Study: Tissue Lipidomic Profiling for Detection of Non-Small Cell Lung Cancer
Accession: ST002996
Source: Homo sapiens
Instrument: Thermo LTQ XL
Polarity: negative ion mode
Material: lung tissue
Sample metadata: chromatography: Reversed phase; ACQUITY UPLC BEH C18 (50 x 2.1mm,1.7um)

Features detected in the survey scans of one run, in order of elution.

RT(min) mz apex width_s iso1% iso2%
5.30 716.5244 2.6e5 7 - -
5.30 382.0879 2.4e5 20 - -
5.30 188.9410 2.2e5 7 - -
5.30 242.1758 1.1e5 8 - -
5.30 191.0350 8.1e4 15 - -
5.32 281.0937 2.4e5 10 - -
5.32 690.5088 1.9e5 8 - -
5.32 358.9518 1.5e5 8 - -
5.32 321.2105 1.4e5 9 - -
5.32 188.0094 1.3e5 10 - -
5.32 210.8482 1.2e5 34 - -
5.32 210.0303 1.1e5 13 - -
5.32 190.0250 8.9e4 22 - -
5.32 168.9803 8.5e4 13 - -
5.34 901.5688 2.9e5 7 39 -
5.34 790.5407 2.6e5 7 44 -
5.34 161.0094 1.7e5 37 - -
5.34 833.4370 1.6e5 7 - -
5.34 143.0239 1.5e5 38 - -
5.34 184.0508 1.4e5 72 - -
5.34 224.0229 1.1e5 16 - -
5.34 405.1080 7.5e4 19 - -
5.36 217.0156 1.4e5 30 - -
5.36 117.0192 1.3e5 50 - -
5.36 116.9815 8.7e4 10 - -
5.36 173.0811 7.2e4 70 - -
5.36 179.0088 6.5e4 8 - -
5.36 180.8549 5.7e4 21 - -
5.38 351.0742 3.0e5 23 - -
5.38 931.5376 2.9e5 10 43 -
5.38 951.5815 2.2e5 9 - -
5.38 1175.6363 1.2e5 13 - -
5.38 829.5701 1.1e5 15 - -
5.38 225.0610 9.9e4 49 - -
5.38 198.0410 8.3e4 19 - -
5.38 470.0248 8.1e4 9 - -
5.38 172.0143 7.6e4 32 - -
5.39 785.5347 4.3e5 13 42 -
5.39 109.9982 1.5e5 34 - -
5.39 289.0371 9.2e4 15 - -
5.39 473.2828 9.1e4 29 - -
5.41 139.0058 3.7e5 9 - -
5.41 1009.4016 1.2e5 8 - -
5.41 1011.4016 1.2e5 9 - -
5.41 360.7149 9.8e4 30 - -
5.41 199.0252 8.2e4 28 - -
5.43 712.4929 5.6e5 24 - -
5.43 316.7391 4.1e5 19 - -
5.43 207.0504 1.2e5 41 - -
5.43 129.0544 9.1e4 27 - -
5.43 1176.6400 8.2e4 10 - -
5.43 1111.6200 7.8e4 8 - -
5.45 164.9932 9.2e4 30 - -
5.45 678.3969 9.1e4 7 - -
5.45 229.0250 8.9e4 71 - -
5.45 367.2643 7.5e4 28 - -
5.45 130.0214 7.2e4 30 - -
5.45 232.9880 6.0e4 15 - -
5.45 142.0497 5.7e4 15 - -
5.45 902.5106 5.3e4 8 - -
5.47 215.8371 1.2e5 17 - -
5.47 680.4880 1.0e5 17 - -
5.47 226.0364 9.2e4 31 - -
5.47 135.0551 6.3e4 24 - -
5.47 205.0248 6.0e4 10 - -
5.47 210.9912 5.9e4 13 - -
5.47 160.9982 5.5e4 24 - -
5.49 763.5630 3.5e5 13 40 -
5.49 362.7146 1.2e5 28 - -
5.49 350.0779 7.4e4 12 - -
5.49 236.1049 5.9e4 7 - -
5.49 378.0894 4.7e4 9 - -
5.51 226.8008 4.2e5 42 - -
5.51 895.5344 3.9e5 14 57 -
5.51 838.5629 2.1e5 17 59 -
5.51 733.4852 1.4e5 27 - -
5.51 120.0554 9.0e4 34 - -
5.51 101.0230 5.9e4 39 - -
5.51 202.0614 5.6e4 9 - -
5.51 894.5522 5.1e4 7 - -
5.53 109.0393 1.8e5 44 - -
5.53 228.7982 1.1e5 31 - -
5.53 209.0661 8.5e4 28 - -
5.53 125.0231 6.2e4 21 - -
5.53 648.9146 5.4e4 10 - -
5.53 787.5408 5.0e4 8 - -
5.55 279.0529 3.8e5 38 - -
5.55 867.5415 2.9e5 17 57 -
5.55 132.0554 1.4e5 34 - -
5.55 225.0413 9.0e4 34 - -
5.55 211.8495 7.2e4 24 - -
5.55 185.0348 7.0e4 26 - -
5.55 271.2279 5.8e4 12 - -
5.55 389.1200 5.4e4 14 - -
5.55 192.0299 5.4e4 7 - -
5.55 297.2435 4.7e4 8 - -
5.57 174.8600 2.2e5 23 - -
5.57 845.5182 2.2e5 12 51 -
5.57 171.0191 1.1e5 42 - -
5.57 191.1069 9.6e4 26 - -
5.57 113.0230 7.7e4 49 - -
5.57 156.0302 7.1e4 27 - -
5.57 162.0663 6.8e4 30 - -
5.57 198.0665 5.6e4 21 - -
5.59 174.0663 7.0e4 31 - -
5.59 168.0296 5.5e4 13 - -
5.61 163.9072 1.9e5 23 - -
5.61 209.8492 1.4e5 34 - -
5.61 147.0299 1.4e5 16 - -
5.61 191.0455 8.5e4 33 - -
5.61 215.0567 8.1e4 14 - -
5.61 184.0619 7.8e4 22 - -
5.61 291.0724 7.7e4 19 - -
5.61 1173.7624 7.7e4 6 - -
5.61 136.0028 7.2e4 30 - -
5.61 170.0461 6.8e4 42 - -
5.61 214.8508 6.8e4 24 - -
5.61 944.5884 6.7e4 10 - -
5.61 158.0713 6.0e4 22 - -
5.61 700.9080 5.4e4 13 - -
5.63 763.5102 4.8e5 23 27 -
5.63 130.0398 2.7e5 44 - -
5.63 118.0397 1.2e5 31 - -
5.63 199.0617 1.1e5 28 - -
5.63 136.0504 9.5e4 49 - -
5.63 159.0553 7.1e4 31 - -
5.63 203.0562 6.1e4 15 - -
5.63 277.0734 5.8e4 19 - -
5.63 203.0455 4.9e4 8 - -
5.63 201.0298 4.7e4 9 - -
5.65 119.0237 4.7e5 82 - -
5.65 123.9008 2.7e5 28 - -
5.65 144.0555 1.8e5 38 - -
5.65 136.8619 1.8e5 19 - -
5.65 173.0459 1.8e5 29 - -
5.65 160.0505 1.8e5 37 - -
5.65 293.0687 1.3e5 20 - -
5.65 125.8989 1.1e5 17 - -
5.65 123.0187 9.8e4 35 - -
5.65 147.0552 8.8e4 34 - -
5.65 694.4816 7.5e4 17 - -
5.65 124.0027 7.3e4 29 - -
5.65 165.0296 6.5e4 22 - -
5.65 225.0776 5.8e4 15 - -
5.65 191.0563 5.5e4 9 - -
5.67 107.0237 4.1e5 26 - -
5.67 918.5456 1.8e5 13 - -
5.67 172.0507 1.7e5 70 - -
5.67 225.0124 1.6e5 24 - -
5.67 171.0666 1.3e5 26 - -
5.67 115.0023 1.3e5 23 - -
5.67 927.5836 1.3e5 12 52 -
5.67 137.0344 1.1e5 29 - -
5.67 168.0558 7.7e4 34 - -
5.67 212.0570 6.9e4 22 - -
5.67 154.0135 6.8e4 19 - -
5.67 149.0233 6.4e4 23 - -
5.67 151.0138 5.1e4 15 - -
5.67 724.9115 4.9e4 21 - -
5.69 121.0394 2.9e5 36 - -
5.69 147.0188 2.4e5 33 - -
5.69 143.0353 1.9e5 30 - -
5.69 145.0396 1.4e5 30 - -
5.69 187.0617 9.6e4 35 - -
5.69 195.0668 9.1e4 31 - -
5.69 369.1210 8.2e4 15 - -
5.69 842.5201 7.8e4 16 - -
5.69 792.5187 7.5e4 8 - -
5.69 170.0714 6.4e4 22 - -
5.69 292.0728 6.2e4 14 - -
5.69 265.0364 6.1e4 16 - -
5.69 208.0510 4.8e4 22 - -
5.70 132.8666 5.8e5 23 - -
5.70 341.1255 5.4e5 12 13 -
5.70 163.0251 3.5e5 44 - -
5.70 122.0346 2.5e5 24 - -
5.70 808.5511 2.5e5 14 37 -
5.70 289.0726 2.0e5 17 - -
5.70 248.0822 1.9e5 20 - -
5.70 181.0510 1.6e5 36 - -
5.70 260.0581 1.4e5 19 - -
5.70 854.5820 1.4e5 21 - -
5.70 156.0556 1.3e5 47 - -
5.70 740.5183 1.1e5 14 - -
5.70 340.1298 1.1e5 15 - -
5.70 840.5320 9.3e4 10 - -
5.70 289.0555 7.9e4 22 - -
5.70 166.0136 7.6e4 34 - -
5.70 250.0819 7.3e4 21 - -
5.70 164.0456 7.1e4 27 - -
5.70 202.0614 6.7e4 10 - -
5.70 251.0572 6.4e4 28 - -
5.70 240.9265 5.4e4 27 - -
5.70 269.2124 5.0e4 14 - -
5.70 259.0621 4.8e4 13 - -
5.70 180.0557 4.8e4 13 - -
5.72 370.1403 5.8e5 14 - -
5.72 134.0347 2.7e5 46 - -
5.72 170.0350 2.7e5 44 - -
5.72 135.0188 2.1e5 29 - -
